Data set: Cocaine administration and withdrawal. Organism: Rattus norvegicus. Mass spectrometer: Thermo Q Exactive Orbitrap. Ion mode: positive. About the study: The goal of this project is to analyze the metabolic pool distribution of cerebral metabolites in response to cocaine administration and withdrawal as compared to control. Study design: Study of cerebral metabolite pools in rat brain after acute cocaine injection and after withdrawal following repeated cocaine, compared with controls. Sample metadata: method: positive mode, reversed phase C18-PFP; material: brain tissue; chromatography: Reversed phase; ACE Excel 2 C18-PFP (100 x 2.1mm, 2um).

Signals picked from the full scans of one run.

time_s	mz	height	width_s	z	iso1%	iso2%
351	161.0	1.9e5	23	-	-	-
351	660.3	1.9e5	5	1	47	18
351	872.5	1.9e5	11	1	69	-
351	381.4	2.1e5	3	1	22	-
351	391.1	1.9e5	2	1	27	-
351	359.2	1.3e5	2	1	23	-
352	376.1	6.8e5	3	1	24	-
352	738.8	2.2e5	3	-	-	-
352	388.0	2.1e5	2	1	30	11
352	738.5	1.7e5	3	-	-	-
352	371.1	1.2e5	4	1	37	-
356	808.0	1.1e6	2	-	-	-
356	417.4	6.9e5	4	1	25	7
356	454.1	3.8e5	5	1	28	7
356	826.3	1.2e5	4	-	-	-
357	805.2	1.8e7	3	-	-	-
357	395.2	1.0e7	3	1	25	4
357	811.0	1.0e7	3	1	42	12
357	810.1	1.5e6	3	-	-	-
357	411.6	1.1e6	4	-	-	-
357	620.6	7.3e5	3	1	52	15
357	603.6	1.2e5	2	-	-	-
357	618.9	1.5e5	3	-	-	-
358	621.1	2.4e5	1	-	-	-
358	625.1	1.4e5	2	1	21	-
358	410.1	2.0e5	5	-	-	-
358	623.4	1.7e5	2	-	-	-
359	503.2	1.3e5	3	1	28	-
361	204.1	3.0e5	4	-	-	-
361	326.7	5.0e5	4	-	-	-
361	208.7	4.9e5	4	1	9	-
361	328.7	4.9e5	4	-	-	-
361	204.8	1.1e6	4	1	20	-
361	173.0	1.0e6	4	-	-	-
361	206.7	6.5e5	4	-	-	-
361	174.9	6.3e5	4	-	-	-
361	198.8	5.0e5	6	1	13	-
361	330.7	4.8e5	4	1	24	-
361	177.0	3.6e5	4	-	-	-
361	282.6	3.3e5	15	1	10	7
361	288.6	2.3e5	2	-	-	-
361	332.7	2.3e5	4	1	29	-
361	200.9	2.0e5	18	-	-	-
361	207.8	1.9e5	4	-	-	-
361	328.1	1.5e5	4	-	-	-
362	161.0	2.8e5	2	-	-	-
362	329.9	2.2e5	4	-	-	-
362	268.7	2.2e5	15	-	-	-
362	256.8	2.0e5	4	1	17	25
362	176.1	1.5e5	4	-	-	-
364	636.3	1.3e5	12	-	-	-
364	608.4	1.4e5	15	-	-	-
365	846.4	2.0e5	15	1	60	24
365	872.5	3.2e5	15	-	-	-
365	410.9	1.6e5	3	1	36	-
366	369.4	1.5e5	12	1	34	-
367	690.1	1.2e5	13	-	-	-
370	873.5	1.9e5	14	-	-	-
372	666.1	3.2e5	13	1	53	-
374	186.9	3.1e5	9	-	-	-
375	181.0	5.1e5	9	-	-	-
375	212.6	2.0e5	5	-	-	-
375	139.1	3.0e5	5	-	-	-
375	180.3	2.3e5	19	-	-	-
375	153.1	1.6e5	6	-	-	-
375	208.7	1.5e5	2	-	-	-
376	172.2	1.2e5	3	-	-	-
376	198.0	1.2e5	12	-	-	-
377	125.1	1.6e5	6	1	14	-
377	96.1	1.6e5	6	-	-	-
377	182.0	3.8e5	5	-	-	-
378	196.8	3.1e5	16	-	-	-
378	194.0	1.6e5	13	-	-	-
379	164.2	1.4e5	23	-	-	-
379	195.8	2.0e6	9	-	-	-
380	96.9	1.4e6	13	1	4	-
381	95.7	1.7e5	3	-	-	-
384	195.2	2.9e5	13	-	-	-
385	165.0	2.7e5	22	-	-	-
386	209.8	1.8e5	32	-	-	-
